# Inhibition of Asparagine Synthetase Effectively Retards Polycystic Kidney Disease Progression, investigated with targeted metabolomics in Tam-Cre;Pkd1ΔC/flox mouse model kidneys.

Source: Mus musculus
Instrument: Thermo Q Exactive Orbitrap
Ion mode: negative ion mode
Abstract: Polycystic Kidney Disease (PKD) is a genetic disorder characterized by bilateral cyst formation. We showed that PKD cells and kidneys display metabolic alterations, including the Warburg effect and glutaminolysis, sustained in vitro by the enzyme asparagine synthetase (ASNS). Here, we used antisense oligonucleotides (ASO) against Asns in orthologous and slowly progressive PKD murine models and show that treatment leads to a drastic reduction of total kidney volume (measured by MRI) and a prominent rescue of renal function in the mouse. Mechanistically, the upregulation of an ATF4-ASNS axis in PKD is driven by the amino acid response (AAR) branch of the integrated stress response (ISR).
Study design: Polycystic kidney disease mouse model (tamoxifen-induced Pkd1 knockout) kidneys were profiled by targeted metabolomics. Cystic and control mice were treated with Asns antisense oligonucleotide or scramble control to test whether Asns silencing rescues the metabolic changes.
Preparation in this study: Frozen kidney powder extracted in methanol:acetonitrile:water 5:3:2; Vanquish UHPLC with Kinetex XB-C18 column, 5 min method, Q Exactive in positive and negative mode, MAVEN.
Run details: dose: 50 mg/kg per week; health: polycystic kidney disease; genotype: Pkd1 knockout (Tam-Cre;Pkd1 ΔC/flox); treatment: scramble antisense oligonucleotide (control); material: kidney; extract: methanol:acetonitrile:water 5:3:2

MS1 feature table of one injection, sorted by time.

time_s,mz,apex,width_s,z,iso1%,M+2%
45,676.887,1.2e5,5,-,-,-
45,443.996,1.0e5,4,-,-,-
45,480.933,9.6e4,6,-,-,-
45,572.919,9.1e4,4,-,-,-
45,608.957,7.5e4,4,-,-,-
45,548.957,7.4e4,3,-,-,-
45,606.942,5.4e5,4,1,15,-
45,502.936,4.6e5,5,-,-,-
45,524.996,3.6e5,5,-,-,-
45,508.964,3.6e5,4,-,-,-
45,494.949,2.2e5,4,-,-,-
45,862.895,1.2e5,2,-,-,-
45,414.962,1.1e5,6,-,-,-
45,584.960,8.2e4,4,-,-,-
45,471.034,7.9e4,2,-,-,-
45,690.923,7.5e4,2,-,-,-
46,224.978,5.2e5,5,-,-,-
46,346.974,4.3e5,5,-,-,-
46,428.977,4.1e5,5,-,-,-
46,444.951,3.5e5,4,-,-,-
46,590.968,3.4e5,6,1,18,-
46,510.980,2.0e5,6,-,-,-
46,492.990,1.9e5,4,-,-,-
46,406.956,1.8e5,5,-,-,-
46,227.101,1.7e5,5,-,-,-
46,788.880,1.5e5,4,-,-,-
46,586.937,1.4e5,5,-,-,-
46,308.940,1.4e5,5,-,-,-
46,542.928,1.3e5,5,-,-,-
46,622.973,1.3e5,2,-,-,-
46,316.984,1.2e5,3,-,-,-
46,868.924,1.2e5,3,-,-,-
46,840.893,1.1e5,2,-,-,-
46,896.977,9.4e4,2,-,-,-
46,240.952,6.9e4,3,-,-,-
46,158.989,5.8e5,6,-,-,-
46,113.022,4.6e5,4,-,-,-
46,540.970,3.6e5,4,-,-,-
46,688.945,3.4e5,5,-,-,-
46,248.997,3.3e5,6,-,-,-
46,674.929,3.3e5,5,-,-,-
46,166.994,3.3e5,7,-,-,-
46,576.952,2.6e5,5,-,-,-
46,526.954,2.1e5,4,-,-,-
46,556.944,1.9e5,4,-,-,-
46,396.972,1.5e5,4,-,-,-
46,860.937,1.5e5,5,-,-,-
46,378.962,1.3e5,3,-,-,-
46,794.908,1.3e5,3,-,-,-
46,758.890,1.2e5,4,-,-,-
46,564.931,1.1e5,3,-,-,-
46,728.937,1.0e5,3,-,-,-
46,744.911,9.3e4,4,1,52,-
46,928.925,9.1e4,4,-,-,-
46,512.938,8.9e4,4,-,-,-
46,450.922,8.9e4,4,-,-,-
46,922.895,7.4e4,2,-,-,-
46,466.954,7.2e4,3,-,-,-
46,637.955,6.9e4,2,-,-,-
46,876.911,6.5e4,3,-,-,-
46,616.944,6.5e4,1,-,-,-
46,516.951,7.6e5,5,1,17,22
46,442.993,7.1e5,5,-,-,-
46,420.972,3.6e5,5,-,-,-
46,614.928,3.0e5,4,-,-,-
46,410.987,2.9e5,4,-,-,-
46,772.906,2.1e5,4,-,-,-
46,884.898,1.8e5,2,-,-,-
46,720.892,1.8e5,4,-,-,-
46,578.910,1.3e5,5,-,-,-
46,324.954,1.1e5,5,-,-,-
46,630.960,1.1e5,2,-,-,-
46,606.999,1.1e5,4,-,-,-
46,942.940,8.1e4,3,-,-,-
46,706.917,8.0e4,3,-,-,-
46,222.135,7.1e4,6,-,-,-
46,788.920,6.9e4,2,-,-,-
46,458.967,6.3e5,4,1,14,17
46,524.938,3.8e5,4,-,-,-
46,592.926,3.8e5,4,1,16,-
46,704.918,3.2e5,4,-,-,-
46,502.975,2.9e5,5,-,-,-
46,696.931,2.8e5,5,-,-,-
46,426.961,2.8e5,5,-,-,-
46,770.947,2.4e5,3,-,-,-
46,786.921,2.0e5,5,-,-,-
46,764.919,2.0e5,5,-,-,-
46,706.877,1.8e5,4,-,-,-
46,646.934,1.3e5,3,-,-,-
46,660.913,1.3e5,5,-,-,-
46,870.883,1.1e5,4,-,-,-
46,430.935,1.0e5,4,-,-,-
46,712.905,9.5e4,4,-,-,-
46,600.935,9.5e4,4,-,-,-
46,900.874,8.9e4,2,-,-,-
46,158.995,8.8e4,5,-,-,-
46,562.936,8.6e4,6,-,-,-
46,264.016,8.1e4,3,-,-,-
46,608.941,7.6e4,2,-,-,-
46,683.917,7.5e4,2,-,-,-
46,730.894,7.1e4,2,-,-,-
46,610.898,7.0e4,2,-,-,-
47,376.963,6.8e5,4,1,11,-
47,420.932,3.7e5,5,-,-,-
47,622.915,3.1e5,4,-,-,-
47,510.923,2.5e5,4,-,-,-
47,600.912,2.1e5,4,-,-,-
47,802.895,2.0e5,4,-,-,-
47,532.925,1.8e5,5,-,-,-
47,328.984,1.8e5,4,-,-,-
47,436.946,1.5e5,5,-,-,-
47,332.958,1.2e5,5,-,-,-
47,594.884,1.2e5,5,-,-,-
47,804.853,9.8e4,1,-,-,-
47,632.918,8.2e4,5,-,-,-
47,692.861,8.2e4,2,-,-,-
47,624.914,6.7e4,3,-,-,-
47,278.986,6.5e5,5,-,-,-
47,362.948,3.4e5,4,-,-,-
47,294.960,3.1e5,4,-,-,-
47,474.940,3.0e5,4,-,-,-
47,352.945,2.9e5,4,-,-,-
47,540.912,2.7e5,4,-,-,-
47,392.937,2.4e5,3,-,-,-
47,608.900,2.4e5,4,-,-,-
47,460.925,2.2e5,4,-,-,-
47,638.889,1.7e5,4,-,-,-
47,662.908,1.5e5,3,-,-,-
47,476.938,1.1e5,2,-,-,-
47,518.909,1.1e5,5,-,-,-
47,348.932,1.0e5,4,-,-,-
47,280.985,8.7e4,3,-,-,-
47,678.883,8.0e4,2,-,-,-
47,648.892,7.8e4,4,-,-,-
47,722.850,7.1e4,2,-,-,-
47,586.897,7.0e4,2,-,-,-
47,114.980,3.5e5,4,-,-,-
47,344.958,3.4e5,4,-,-,-
47,442.935,3.2e5,3,-,-,-
47,264.971,3.1e5,5,-,-,-
47,246.981,3.0e5,4,-,-,-
47,196.983,2.4e5,5,-,-,-
47,428.920,2.4e5,2,-,-,-
47,526.897,2.1e5,2,-,-,-
47,412.946,2.0e5,5,-,-,-
47,144.973,1.9e5,6,-,-,-
47,280.945,1.7e5,1,-,-,-
47,378.922,1.7e5,1,-,-,-
47,458.909,1.6e5,2,-,-,-
47,444.894,1.5e5,1,-,-,-
47,158.970,1.4e5,3,-,-,-
47,496.907,1.3e5,5,-,-,-
47,556.886,1.2e5,2,-,-,-
47,338.929,1.1e5,5,-,-,-
47,542.871,1.1e5,2,-,-,-
47,580.905,1.1e5,3,-,-,-
47,566.889,1.1e5,2,-,-,-
47,314.969,9.6e4,5,-,-,-
47,550.915,9.2e4,3,-,-,-
47,512.881,9.0e4,3,-,-,-
47,596.880,8.3e4,1,-,-,-
47,128.996,7.6e4,4,-,-,-
47,414.904,7.6e4,2,-,-,-
47,310.934,7.2e4,1,-,-,-
47,528.855,6.9e4,1,-,-,-
47,250.955,6.2e4,2,-,-,-
47,262.955,5.2e5,2,1,5,8
47,128.960,3.8e5,6,-,-,-
47,360.932,3.5e5,2,-,-,-
47,278.929,3.4e5,2,-,-,-
47,330.943,2.2e5,2,-,-,-
47,346.917,2.2e5,2,-,-,-
47,318.922,1.4e5,2,-,-,-
47,376.906,1.2e5,2,-,-,-
47,100.965,1.0e5,5,-,-,-
47,400.925,9.8e4,2,-,-,-
47,362.891,8.5e4,2,-,-,-
47,294.903,8.2e4,1,-,-,-
47,384.951,7.8e4,2,-,-,-
47,290.187,7.3e4,1,-,-,-
47,468.912,7.1e4,2,-,-,-
47,460.867,6.2e4,1,-,-,-
48,84.991,4.0e5,5,-,-,-
48,248.939,3.4e5,2,-,-,-
48,264.913,2.0e5,2,-,-,-
48,232.966,1.7e5,2,-,-,-
48,302.948,1.2e5,3,-,-,-
48,234.924,1.1e5,2,-,-,-
48,173.009,1.1e5,1,-,-,-
48,386.909,9.7e4,2,-,-,-
48,304.906,9.7e4,2,-,-,-
48,370.935,8.2e4,1,-,-,-
48,332.901,7.9e4,2,-,-,-
48,204.971,1.6e5,3,-,-,-
48,288.932,1.1e5,2,-,-,-
48,182.968,9.7e4,4,-,-,-
48,316.927,8.4e4,2,-,-,-
48,220.945,2.6e5,2,-,-,-
48,206.929,2.0e5,2,-,-,-
48,94.981,1.4e5,31,-,-,-
